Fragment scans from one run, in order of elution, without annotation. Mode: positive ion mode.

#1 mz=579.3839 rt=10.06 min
m/z	abundance
84.051	129
154.059	126
161.138	126
254.283	248
315.200	121
330.078	138
467.258	224
497.497	142
577.369	392
579.383	1000

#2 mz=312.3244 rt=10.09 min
m/z	abundance
100.081	119
102.096	123
106.076	152
116.114	152
130.128	128
172.090	132
187.092	121
195.140	154
294.231	125
312.323	1000

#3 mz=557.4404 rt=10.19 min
m/z	abundance
95.093	63
119.099	59
124.088	61
146.912	64
270.261	65
335.276	74
348.299	63
357.184	59
410.410	66
557.441	1000

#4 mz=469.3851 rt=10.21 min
m/z	abundance
81.075	126
82.084	85
111.126	100
135.126	83
167.146	76
177.020	87
224.060	76
467.377	85
467.558	90
469.386	1000

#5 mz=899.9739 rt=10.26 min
m/z	abundance
145.177	124
219.266	276
220.272	75
275.285	75
329.291	77
483.486	72
681.713	96
791.904	95
793.940	71
899.975	1000

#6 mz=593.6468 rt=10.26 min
m/z	abundance
175.117	90
211.151	105
367.285	153
480.471	94
481.475	150
521.800	92
533.598	242
534.605	90
591.633	448
593.647	1000

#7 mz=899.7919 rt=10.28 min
m/z	abundance
219.223	546
220.222	230
260.234	203
329.267	196
452.352	192
534.618	189
593.521	220
686.578	217
897.776	330
899.790	1000

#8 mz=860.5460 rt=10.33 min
m/z	abundance
184.073	133
335.033	133
415.186	182
494.314	133
527.298	173
583.365	166
856.568	138
858.530	205
858.856	125
860.544	1000

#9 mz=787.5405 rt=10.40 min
m/z	abundance
123.126	152
124.091	1000
125.095	188
184.073	634
254.241	150
323.167	165
389.331	175
427.192	140
785.497	146
787.541	503

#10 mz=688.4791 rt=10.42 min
m/z	abundance
251.095	179
252.098	52
262.146	76
308.152	148
516.336	70
628.457	118
629.464	87
685.438	653
686.449	357
688.478	1000

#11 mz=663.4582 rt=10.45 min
m/z	abundance
244.133	155
263.266	164
439.205	447
495.270	740
496.273	327
551.330	1000
552.328	284
552.361	282
553.335	157
607.388	310

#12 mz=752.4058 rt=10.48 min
m/z	abundance
204.049	71
309.169	67
441.298	83
664.425	74
688.485	75
709.382	1000
709.491	111
710.387	367
711.384	641
712.386	315

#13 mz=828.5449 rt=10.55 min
m/z	abundance
124.092	130
162.105	82
164.119	74
165.115	188
166.100	1000
166.135	70
167.101	129
184.077	110
645.483	73
685.436	72

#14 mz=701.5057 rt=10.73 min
m/z	abundance
137.064	153
176.077	150
184.897	153
213.016	150
223.098	169
284.908	157
370.193	155
646.469	167
698.619	210
701.514	1000

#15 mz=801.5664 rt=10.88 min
m/z	abundance
184.077	171
205.111	154
293.096	152
311.112	180
312.123	156
373.187	156
427.116	152
742.545	218
799.648	159
801.563	1000

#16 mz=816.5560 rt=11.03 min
m/z	abundance
184.076	271
293.175	217
317.117	162
524.360	134
535.259	527
536.271	190
756.546	162
813.559	932
814.562	556
816.555	1000

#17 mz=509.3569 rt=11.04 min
m/z	abundance
135.125	131
137.101	125
184.891	190
247.190	127
397.236	364
428.272	125
465.257	110
469.362	121
507.325	195
509.358	1000

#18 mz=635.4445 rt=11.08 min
m/z	abundance
241.053	98
266.995	100
296.343	102
411.204	98
521.309	129
523.317	106
524.329	95
525.321	95
633.430	369
635.446	1000

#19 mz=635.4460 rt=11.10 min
m/z	abundance
175.107	78
215.097	82
303.143	76
306.082	78
521.299	111
521.329	78
523.324	241
524.319	206
633.430	272
635.448	1000

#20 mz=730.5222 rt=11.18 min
m/z	abundance
184.078	113
184.886	121
206.900	120
323.124	121
337.151	113
685.426	160
686.440	288
687.429	137
728.499	165
730.519	1000

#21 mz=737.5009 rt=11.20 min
m/z	abundance
90.982	170
107.055	177
164.012	253
432.392	177
675.475	177
733.468	215
734.500	279
735.498	1000
735.596	218
737.495	357

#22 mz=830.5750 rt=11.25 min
m/z	abundance
164.087	120
166.101	168
314.165	120
373.229	130
519.393	120
599.545	120
659.313	132
828.550	243
828.847	132
830.575	1000

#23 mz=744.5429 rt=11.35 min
m/z	abundance
84.026	229
233.170	212
291.189	225
327.153	215
463.218	229
510.256	225
519.380	248
570.365	212
741.569	281
744.540	1000

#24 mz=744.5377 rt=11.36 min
m/z	abundance
184.074	151
206.892	121
219.914	134
226.965	119
290.122	136
308.144	172
309.151	188
684.515	181
742.523	315
744.536	1000

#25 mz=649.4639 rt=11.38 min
m/z	abundance
211.063	101
213.078	245
214.081	143
229.069	84
304.154	74
365.195	100
535.320	109
537.340	100
647.445	365
649.463	1000

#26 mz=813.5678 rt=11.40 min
m/z	abundance
178.111	107
217.055	109
279.262	107
320.157	112
377.835	110
426.244	119
535.267	391
643.374	112
811.578	129
813.566	1000

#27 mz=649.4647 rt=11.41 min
m/z	abundance
213.076	255
214.085	89
365.197	75
425.219	79
535.308	79
537.338	143
538.344	138
589.445	93
647.446	343
649.464	1000

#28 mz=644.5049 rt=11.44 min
m/z	abundance
123.040	149
193.051	243
211.059	198
213.077	1000
214.079	194
254.076	132
323.242	128
535.315	316
589.435	171
644.495	185

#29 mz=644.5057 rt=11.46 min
m/z	abundance
167.071	214
184.886	222
193.050	516
211.064	299
213.077	1000
371.245	302
391.283	284
423.199	202
485.491	197
535.330	259

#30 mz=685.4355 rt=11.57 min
m/z	abundance
82.954	122
189.017	124
225.070	115
308.194	117
357.187	105
362.977	115
378.179	101
388.254	133
453.053	155
685.433	1000

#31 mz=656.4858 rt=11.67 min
m/z	abundance
153.099	158
192.143	162
264.122	165
265.127	186
297.210	165
432.234	175
544.363	162
545.369	156
546.372	426
656.489	1000

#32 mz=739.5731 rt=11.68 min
m/z	abundance
233.042	225
241.033	228
262.148	237
290.137	244
291.146	244
308.149	1000
309.154	456
575.428	380
735.492	237
739.564	323

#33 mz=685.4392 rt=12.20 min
m/z	abundance
151.002	140
213.048	147
307.215	131
333.241	142
341.140	124
355.024	144
408.850	122
463.408	133
496.925	124
685.440	1000

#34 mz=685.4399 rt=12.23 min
m/z	abundance
124.095	159
181.090	161
259.077	150
298.117	166
331.219	161
383.928	150
401.089	152
616.379	171
683.552	223
685.437	1000

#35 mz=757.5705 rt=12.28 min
m/z	abundance
107.969	158
138.919	207
262.280	170
355.070	179
529.365	177
751.932	172
754.343	165
755.451	184
755.819	258
757.569	1000

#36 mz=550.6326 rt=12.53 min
m/z	abundance
133.011	205
249.003	142
254.286	470
282.320	315
301.224	147
324.364	151
355.209	142
418.204	147
464.528	205
550.632	1000

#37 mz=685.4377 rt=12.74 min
m/z	abundance
205.221	103
239.056	237
245.000	106
257.071	122
296.126	103
327.043	112
371.228	112
506.444	103
577.373	181
685.438	1000

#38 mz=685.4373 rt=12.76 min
m/z	abundance
235.053	81
239.060	83
257.069	99
274.046	86
343.225	119
349.224	84
357.109	81
399.285	83
567.162	96
685.437	1000

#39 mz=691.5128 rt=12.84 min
m/z	abundance
191.032	108
280.989	107
335.057	103
420.992	105
509.481	103
577.376	135
578.400	125
579.384	107
689.497	354
691.515	1000

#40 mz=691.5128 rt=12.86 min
m/z	abundance
120.992	75
233.113	76
291.193	80
315.153	73
325.144	79
355.136	101
577.371	117
579.388	192
689.496	303
691.511	1000

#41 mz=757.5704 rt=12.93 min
m/z	abundance
146.985	175
184.070	139
206.927	99
403.089	106
428.949	120
432.232	106
461.291	101
676.271	96
691.514	95
757.570	1000

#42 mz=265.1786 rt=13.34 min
m/z	abundance
54.920	159
83.068	125
118.982	123
131.067	115
137.078	135
148.089	455
150.074	211
165.116	1000
166.120	167
251.112	119

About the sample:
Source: Mus musculus
Instrument: maXis
Method: extraction ethanol-water (9:1); C18 positive ESI
Genotype: germ free
Health: healthy
Sex: female
Extract: ethanol-water (9:1)
Project: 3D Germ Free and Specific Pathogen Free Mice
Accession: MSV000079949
